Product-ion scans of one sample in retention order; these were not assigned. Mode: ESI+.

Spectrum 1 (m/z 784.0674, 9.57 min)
115.075  39 / 117.092  83 / 157.106  32 / 157.123  26 / 175.135  71
186.129  54 / 215.148  31 / 233.179  53 / 331.217  35 / 389.256  76
447.296  100 / 448.302  35 / 505.341  92 / 563.379  88 / 621.424  81
622.430  28 / 679.472  65 / 737.504  55

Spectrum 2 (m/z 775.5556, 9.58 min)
115.077  41 / 117.092  80 / 157.105  33 / 157.125  31 / 175.136  58
186.127  34 / 233.178  36 / 313.203  26 / 389.256  89 / 447.298  100
448.304  27 / 505.341  87 / 506.345  26 / 563.383  73 / 564.385  25
621.427  72 / 679.465  53 / 737.508  42

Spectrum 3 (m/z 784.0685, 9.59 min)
115.077  26 / 117.092  69 / 157.105  35 / 175.132  60 / 186.125  53
233.181  33 / 331.212  35 / 389.256  69 / 447.298  100 / 448.296  26
505.340  81 / 506.344  40 / 563.385  85 / 564.388  31 / 621.424  86
622.433  34 / 679.468  74 / 737.512  47

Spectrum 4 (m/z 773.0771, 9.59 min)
99.082  29 / 115.077  46 / 117.092  78 / 157.107  26 / 157.123  32
175.135  68 / 186.128  33 / 233.178  30 / 313.203  25 / 331.212  31
389.255  86 / 447.299  100 / 505.341  83 / 561.368  24 / 563.382  77
621.424  69 / 679.469  61 / 737.510  45

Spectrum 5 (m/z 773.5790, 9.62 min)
115.076  54 / 117.092  83 / 157.106  39 / 157.123  35 / 175.135  69
186.127  40 / 233.179  40 / 331.214  31 / 389.256  99 / 447.300  98
503.326  31 / 505.340  100 / 561.368  28 / 563.381  83 / 621.426  65
679.469  66 / 737.509  44 / 771.524  31

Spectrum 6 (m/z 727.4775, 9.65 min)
99.081  6 / 101.060  5 / 108.085  5 / 115.076  6 / 117.092  13
157.121  5 / 166.127  4 / 175.134  11 / 233.177  6 / 447.295  8
563.379  4 / 564.388  4 / 704.489  5 / 704.973  6 / 725.497  28
725.839  44 / 727.478  100

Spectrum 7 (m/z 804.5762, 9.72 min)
117.092  96 / 157.104  49 / 175.135  63 / 186.126  42 / 233.179  57
313.204  44 / 331.214  33 / 389.254  75 / 447.299  100 / 505.341  90
506.348  30 / 563.383  66 / 564.386  31 / 621.426  86 / 679.466  58
737.509  53 / 738.515  30 / 795.551  34

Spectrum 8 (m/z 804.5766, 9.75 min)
99.081  32 / 115.075  31 / 117.092  88 / 157.106  34 / 157.123  34
175.135  67 / 186.126  41 / 233.179  44 / 389.255  100 / 447.297  94
505.339  99 / 563.383  79 / 564.387  30 / 621.423  79 / 622.430  36
679.466  68 / 737.508  61 / 795.548  39

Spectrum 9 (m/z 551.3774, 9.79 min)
154.061  3 / 155.081  6 / 174.073  9 / 175.071  4 / 203.096  7
204.096  4 / 209.034  3 / 232.118  5 / 247.053  4 / 249.065  6
251.067  3 / 290.162  3 / 307.110  4 / 365.151  6 / 481.238  4
539.282  4 / 549.359  3 / 551.376  100

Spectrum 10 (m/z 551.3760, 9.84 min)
99.077  3 / 117.091  4 / 155.080  12 / 174.072  7 / 175.074  4
191.024  3 / 203.095  14 / 204.092  6 / 209.038  4 / 232.118  9
247.046  4 / 249.068  9 / 309.100  3 / 365.141  3 / 389.263  4
505.337  4 / 506.349  3 / 551.374  100

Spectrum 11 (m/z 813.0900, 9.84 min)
117.093  69 / 157.107  37 / 157.123  34 / 175.139  27 / 186.124  45
233.179  30 / 244.169  38 / 313.201  35 / 331.211  32 / 389.257  79
445.281  31 / 447.299  100 / 505.340  87 / 563.379  83 / 621.424  79
679.466  91 / 737.509  65 / 795.548  46

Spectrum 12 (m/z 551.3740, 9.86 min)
174.074  12 / 203.096  8 / 232.117  9 / 249.064  7 / 261.142  5
307.110  6 / 347.143  4 / 539.283  4 / 551.375  100

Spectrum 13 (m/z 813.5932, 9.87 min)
99.082  33 / 117.091  53 / 175.135  42 / 186.127  48 / 233.177  33
313.202  30 / 331.215  24 / 389.251  41 / 447.295  100 / 448.300  23
505.341  55 / 506.348  24 / 563.382  46 / 621.423  43 / 679.465  46
737.506  58 / 738.502  27 / 795.549  45

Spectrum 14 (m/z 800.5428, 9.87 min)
115.077  12 / 117.092  19 / 157.105  8 / 157.125  8 / 175.136  13
233.178  9 / 389.256  19 / 447.298  20 / 503.323  8 / 505.339  18
563.378  14 / 621.423  17 / 679.464  12 / 737.511  12 / 744.854  11
745.180  10 / 745.519  8 / 800.542  100

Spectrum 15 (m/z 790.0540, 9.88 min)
87.045  46 / 99.081  32 / 108.087  61 / 115.076  63 / 117.091  100
157.124  41 / 166.130  21 / 175.136  85 / 200.125  19 / 203.130  20
233.175  24 / 341.201  17 / 417.252  28 / 475.293  21 / 533.333  17
786.538  37 / 787.034  25 / 787.540  21

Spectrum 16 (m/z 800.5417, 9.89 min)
87.046  6 / 115.076  9 / 117.091  17 / 157.123  7 / 175.134  12
389.258  15 / 447.300  17 / 503.326  7 / 505.342  14 / 563.381  15
621.422  11 / 679.470  10 / 737.513  11 / 738.511  6 / 744.849  8
745.182  11 / 795.556  7 / 800.542  100

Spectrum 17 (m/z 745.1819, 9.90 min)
117.093  4 / 175.134  3 / 337.107  3 / 380.238  3 / 409.273  3
447.300  3 / 467.311  4 / 496.339  4 / 496.844  3 / 505.343  4
554.376  6 / 554.881  5 / 621.433  3 / 664.051  3 / 745.183  100

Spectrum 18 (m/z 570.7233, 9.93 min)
174.075  6 / 175.072  3 / 203.095  5 / 232.115  3 / 233.113  3
249.069  5 / 307.113  3 / 389.258  3 / 447.294  3 / 570.722  100

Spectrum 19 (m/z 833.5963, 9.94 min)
115.076  35 / 117.092  95 / 157.108  34 / 157.122  35 / 175.136  84
186.125  46 / 233.175  52 / 331.213  42 / 389.254  99 / 447.299  100
448.300  30 / 505.342  99 / 563.384  88 / 564.382  33 / 621.425  87
622.427  30 / 679.465  79 / 737.510  52

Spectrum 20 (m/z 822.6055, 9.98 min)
87.044  21 / 99.081  20 / 108.086  74 / 115.076  46 / 117.092  100
137.108  40 / 157.125  43 / 166.129  21 / 175.135  82 / 176.138  10
195.155  10 / 204.158  7 / 233.179  42 / 291.221  20 / 309.230  8
349.265  7 / 367.273  9 / 425.313  7

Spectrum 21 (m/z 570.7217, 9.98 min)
138.094  1 / 154.058  1 / 174.076  5 / 175.072  2 / 203.096  3
247.046  2 / 249.070  2 / 261.141  1 / 307.114  1 / 389.255  2
423.193  1 / 447.296  2 / 467.809  1 / 505.346  1 / 563.389  2
568.500  1 / 569.052  1 / 570.722  100

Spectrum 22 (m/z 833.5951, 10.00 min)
115.076  33 / 117.092  84 / 157.105  44 / 157.124  45 / 175.135  74
186.125  46 / 233.177  48 / 389.256  77 / 447.298  100 / 505.338  89
561.365  33 / 563.380  80 / 621.425  85 / 622.428  33 / 679.466  75
737.508  60 / 795.553  39 / 830.065  33

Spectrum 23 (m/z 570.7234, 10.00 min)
174.073  5 / 175.073  2 / 175.133  2 / 203.094  1 / 204.094  2
209.035  2 / 232.119  4 / 233.114  2 / 249.066  3 / 261.137  2
307.106  2 / 365.153  2 / 389.257  2 / 447.304  2 / 505.337  2
539.279  2 / 563.386  3 / 570.721  100

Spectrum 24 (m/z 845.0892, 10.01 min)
117.092  2 / 157.103  1 / 175.135  1 / 186.127  1 / 233.178  1
389.257  2 / 447.294  2 / 505.337  2 / 563.381  2 / 621.426  3
679.467  2 / 680.471  1 / 737.515  1 / 795.553  1 / 842.587  1
843.074  1 / 843.579  13 / 845.089  100

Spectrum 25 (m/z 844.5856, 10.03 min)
117.091  2 / 157.107  1 / 157.124  1 / 175.134  1 / 186.125  1
233.178  1 / 389.253  2 / 447.299  2 / 448.301  1 / 505.339  2
563.384  2 / 621.422  2 / 679.466  2 / 737.508  2 / 738.512  1
796.556  1 / 843.079  1 / 844.586  100

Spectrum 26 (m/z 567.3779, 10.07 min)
117.091  42 / 155.077  29 / 174.074  50 / 203.092  54 / 204.095  31
232.116  100 / 233.115  35 / 249.067  31 / 261.141  40 / 262.134  30
282.283  84 / 309.329  23 / 380.253  26 / 389.249  48 / 390.262  22
438.787  24 / 447.298  65 / 505.344  39

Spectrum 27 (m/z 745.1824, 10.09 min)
157.105  3 / 157.125  4 / 175.136  3 / 389.251  5 / 409.279  3
745.183  100

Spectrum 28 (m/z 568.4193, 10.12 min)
87.046  21 / 99.081  37 / 108.086  36 / 115.075  24 / 117.093  100
157.124  30 / 174.072  39 / 175.137  63 / 232.119  39 / 233.178  23
249.064  20 / 251.063  22 / 261.142  20 / 282.282  26 / 310.316  79
311.317  27 / 327.339  29 / 565.343  20

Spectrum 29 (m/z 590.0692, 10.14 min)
99.081  1 / 117.091  2 / 155.079  2 / 156.077  1 / 157.098  1
174.073  2 / 203.098  2 / 204.088  1 / 232.118  1 / 249.063  1
261.136  1 / 365.158  1 / 389.257  2 / 505.337  2 / 563.399  1
587.551  1 / 590.070  100

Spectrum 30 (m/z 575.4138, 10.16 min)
87.043  49 / 99.080  26 / 108.086  100 / 115.076  41 / 117.092  74
137.107  31 / 157.123  62 / 166.129  25 / 175.135  66 / 233.179  42
313.201  21 / 331.215  29 / 387.239  19 / 389.255  83 / 447.295  81
505.338  63 / 563.380  54 / 575.420  35

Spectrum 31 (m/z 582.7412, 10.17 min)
117.091  50 / 175.136  45 / 331.211  32 / 351.227  47 / 371.242  45
380.249  63 / 389.254  100 / 409.270  78 / 409.773  28 / 438.292  77
438.794  36 / 447.295  95 / 467.312  73 / 467.814  29 / 496.334  46
505.338  66 / 525.351  29 / 563.379  34

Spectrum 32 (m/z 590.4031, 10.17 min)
117.091  2 / 174.075  2 / 175.137  1 / 203.095  2 / 204.097  1
232.117  1 / 233.117  1 / 261.137  1 / 371.241  1 / 380.247  1
389.252  1 / 409.279  1 / 438.299  1 / 447.298  2 / 467.316  1
505.340  2 / 563.382  2 / 590.403  100

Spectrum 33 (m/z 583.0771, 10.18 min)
117.090  35 / 175.135  33 / 313.203  38 / 331.212  30 / 351.230  38
371.243  29 / 380.248  58 / 389.255  83 / 409.271  78 / 409.772  32
438.293  77 / 438.795  32 / 447.299  100 / 467.313  64 / 467.817  38
496.335  55 / 505.337  43 / 563.384  31

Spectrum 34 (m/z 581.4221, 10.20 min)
117.092  42 / 175.134  32 / 313.202  40 / 351.227  53 / 371.244  34
380.250  66 / 389.254  100 / 409.270  86 / 409.771  32 / 438.290  84
438.794  44 / 447.297  99 / 467.312  60 / 467.814  34 / 496.334  44
496.836  31 / 505.338  75 / 563.377  41

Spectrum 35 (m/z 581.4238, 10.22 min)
117.092  63 / 175.134  30 / 313.201  36 / 351.229  33 / 371.244  35
380.250  71 / 380.753  30 / 389.254  68 / 409.270  64 / 409.772  33
438.291  74 / 438.793  37 / 447.297  100 / 467.312  41 / 467.813  32
496.333  30 / 505.337  52 / 525.353  30

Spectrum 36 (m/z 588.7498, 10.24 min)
115.075  33 / 117.092  38 / 154.059  36 / 155.081  100 / 174.074  75
175.074  36 / 183.078  35 / 203.097  89 / 232.116  99 / 249.064  47
261.138  74 / 389.255  71 / 409.270  50 / 438.287  36 / 447.298  64
505.338  56 / 558.023  73 / 563.382  71

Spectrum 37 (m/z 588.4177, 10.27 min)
115.081  25 / 117.093  47 / 174.075  100 / 175.070  32 / 203.093  62
204.094  23 / 232.115  52 / 233.112  25 / 249.065  39 / 261.140  30
262.137  21 / 331.211  21 / 389.255  61 / 409.271  22 / 447.294  26
558.024  54 / 563.374  42 / 586.049  23

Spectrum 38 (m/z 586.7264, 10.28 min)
155.078  51 / 174.073  82 / 175.073  55 / 203.096  75 / 232.116  100
249.063  50 / 313.200  61 / 331.213  58 / 380.247  55 / 389.253  93
409.770  52 / 438.289  63 / 438.793  57 / 447.296  74 / 448.298  55
505.337  63 / 558.020  82 / 563.373  50

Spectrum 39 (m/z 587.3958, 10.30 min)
87.042  29 / 99.079  26 / 115.074  40 / 117.092  92 / 155.082  33
157.110  26 / 174.073  60 / 175.071  44 / 175.132  38 / 203.092  69
232.113  50 / 233.112  30 / 389.253  43 / 438.794  35 / 447.300  60
505.345  28 / 558.021  100 / 563.378  60

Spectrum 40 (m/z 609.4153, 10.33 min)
157.107  1 / 174.074  2 / 175.069  1 / 203.097  1 / 232.119  2
233.112  1 / 313.200  1 / 322.202  1 / 331.210  1 / 389.261  2
409.266  2 / 423.197  1 / 447.301  2 / 505.340  1 / 563.380  2
564.387  1 / 597.317  1 / 609.416  100

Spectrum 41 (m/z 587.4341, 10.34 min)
87.044  35 / 99.081  41 / 108.086  21 / 115.076  26 / 117.092  100
137.111  11 / 157.123  35 / 174.075  16 / 175.077  8 / 175.135  47
203.095  10 / 232.116  11 / 233.174  23 / 425.310  12 / 558.026  27

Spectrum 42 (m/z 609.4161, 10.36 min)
115.076  1 / 117.094  1 / 157.106  1 / 174.074  2 / 175.134  1
203.095  1 / 232.114  1 / 233.115  1 / 233.178  1 / 389.255  2
438.289  1 / 447.297  2 / 496.336  1 / 505.337  2 / 525.362  1
563.384  1 / 564.386  1 / 609.416  100

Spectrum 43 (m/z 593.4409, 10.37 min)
87.044  31 / 99.081  36 / 108.087  100 / 115.076  43 / 117.092  69
137.108  52 / 157.123  44 / 166.131  34 / 175.133  48 / 233.178  27
331.212  25 / 389.253  39 / 447.297  73 / 505.340  51 / 563.382  46
590.071  67 / 590.405  84 / 590.739  53

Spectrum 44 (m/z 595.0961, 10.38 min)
87.044  50 / 99.081  49 / 108.086  100 / 115.076  58 / 117.091  93
137.108  53 / 157.123  50 / 166.128  30 / 175.136  74 / 195.149  20
233.177  29 / 331.211  25 / 389.255  71 / 429.284  20 / 447.297  58
505.339  57 / 506.344  22 / 563.379  56

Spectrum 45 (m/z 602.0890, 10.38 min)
117.092  56 / 157.105  31 / 186.125  39 / 313.200  36 / 351.228  43
371.243  38 / 380.249  68 / 380.750  27 / 389.254  89 / 409.269  72
438.291  85 / 438.793  37 / 447.297  100 / 467.313  50 / 496.336  54
505.337  64 / 525.351  44 / 563.377  37

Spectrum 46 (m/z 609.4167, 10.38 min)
155.080  1 / 174.075  1 / 175.071  1 / 232.118  2 / 249.066  1
261.135  1 / 331.215  1 / 371.245  1 / 380.248  1 / 389.255  1
409.270  1 / 438.289  2 / 447.295  2 / 467.308  1 / 496.327  1
505.342  1 / 563.381  1 / 609.416  100

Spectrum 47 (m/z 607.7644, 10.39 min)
155.081  41 / 174.072  75 / 186.129  44 / 203.094  95 / 232.119  68
249.067  46 / 261.137  47 / 262.136  42 / 387.234  41 / 389.253  84
409.268  73 / 429.285  45 / 447.296  100 / 467.311  59 / 505.341  95
525.356  48 / 563.384  81 / 564.388  51

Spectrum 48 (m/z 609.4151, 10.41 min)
115.074  1 / 117.090  2 / 155.078  1 / 174.074  2 / 186.127  1
203.096  1 / 204.093  1 / 232.115  1 / 233.112  1 / 249.066  1
389.255  2 / 438.291  1 / 447.298  2 / 467.313  1 / 496.333  1
505.340  2 / 563.383  2 / 609.416  100

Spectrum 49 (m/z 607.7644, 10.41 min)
117.092  50 / 155.080  64 / 174.075  100 / 175.135  40 / 186.125  37
203.095  60 / 232.116  81 / 261.137  64 / 313.206  38 / 371.244  39
380.250  41 / 389.254  72 / 409.270  46 / 438.289  50 / 447.299  73
467.311  59 / 505.338  67 / 563.376  57

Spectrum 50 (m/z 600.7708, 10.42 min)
117.091  55 / 175.135  41 / 313.202  46 / 331.212  41 / 351.229  45
371.245  41 / 380.250  94 / 389.254  100 / 409.271  83 / 409.774  41
438.291  90 / 438.793  51 / 447.297  98 / 467.311  65 / 467.815  44
496.334  53 / 505.338  68 / 525.355  46

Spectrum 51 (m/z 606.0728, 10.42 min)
117.092  60 / 174.075  40 / 232.114  39 / 313.203  57 / 351.229  38
371.242  38 / 380.249  56 / 380.750  40 / 389.252  100 / 409.270  64
409.772  50 / 438.288  45 / 438.791  52 / 447.299  94 / 467.311  64
467.814  43 / 505.338  77 / 563.379  43

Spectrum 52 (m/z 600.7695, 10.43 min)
117.091  47 / 313.201  37 / 331.211  31 / 351.228  43 / 371.245  35
380.249  70 / 389.256  78 / 409.270  93 / 409.772  44 / 438.290  69
438.795  41 / 447.297  100 / 467.313  77 / 467.815  38 / 496.334  44
496.837  30 / 505.338  60 / 563.380  30

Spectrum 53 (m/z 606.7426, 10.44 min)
117.092  34 / 155.077  31 / 174.072  55 / 175.135  32 / 203.093  55
232.117  47 / 313.200  26 / 331.208  32 / 389.258  76 / 409.270  46
438.291  66 / 438.793  25 / 447.294  100 / 467.317  36 / 496.340  27
505.341  49 / 525.349  25 / 563.381  45

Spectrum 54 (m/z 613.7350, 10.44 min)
99.081  3 / 117.091  4 / 174.074  6 / 175.137  3 / 203.094  3
247.047  3 / 249.066  3 / 261.138  3 / 423.193  4 / 447.297  3
539.275  3 / 563.382  6 / 609.750  7 / 610.084  49 / 610.420  100
610.752  38 / 611.086  11 / 611.420  5

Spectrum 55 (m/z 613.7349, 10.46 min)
115.070  2 / 174.076  3 / 209.033  4 / 247.045  3 / 249.062  4
307.109  5 / 313.203  3 / 365.149  3 / 447.289  4 / 505.338  5
539.285  3 / 563.379  4 / 609.751  11 / 610.084  66 / 610.420  100
610.755  43 / 611.089  13 / 611.420  9

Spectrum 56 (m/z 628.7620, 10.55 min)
115.077  1 / 117.093  1 / 175.137  2 / 203.094  2 / 232.113  1
247.052  1 / 261.136  2 / 351.222  2 / 387.238  2 / 389.250  1
409.269  2 / 438.288  2 / 447.298  4 / 467.322  1 / 505.338  2
563.381  3 / 621.428  3 / 628.763  100

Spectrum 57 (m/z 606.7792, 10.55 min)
87.045  26 / 99.081  21 / 115.075  30 / 117.092  100 / 155.081  12
157.125  21 / 174.072  16 / 175.135  50 / 176.135  15 / 204.093  11
232.117  18 / 233.173  18 / 438.285  12 / 438.797  19 / 447.296  23
467.303  15 / 505.339  20 / 563.385  14

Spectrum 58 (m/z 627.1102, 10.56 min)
117.092  9 / 174.072  6 / 186.127  4 / 203.095  5 / 389.254  8
409.268  7 / 438.290  6 / 447.298  8 / 467.316  6 / 505.343  6
525.863  4 / 542.020  9 / 563.381  6 / 621.420  7 / 623.035  8
624.038  100 / 624.379  5 / 625.039  10

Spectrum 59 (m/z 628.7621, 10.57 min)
99.081  1 / 117.091  2 / 186.125  1 / 203.095  1 / 232.119  1
313.204  1 / 351.227  1 / 380.248  2 / 389.255  2 / 409.270  2
438.289  2 / 447.295  3 / 467.313  1 / 496.329  2 / 505.334  3
563.380  2 / 621.421  3 / 628.763  100

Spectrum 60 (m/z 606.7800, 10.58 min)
59.051  8 / 79.064  15 / 87.044  36 / 99.081  33 / 108.085  17
115.075  27 / 117.091  100 / 118.091  13 / 157.122  36 / 174.071  15
175.134  45 / 232.118  8 / 233.175  41 / 389.251  8 / 409.271  8
438.294  10 / 447.298  18 / 505.334  10

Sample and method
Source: Homo sapiens
MS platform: maXis
Preparation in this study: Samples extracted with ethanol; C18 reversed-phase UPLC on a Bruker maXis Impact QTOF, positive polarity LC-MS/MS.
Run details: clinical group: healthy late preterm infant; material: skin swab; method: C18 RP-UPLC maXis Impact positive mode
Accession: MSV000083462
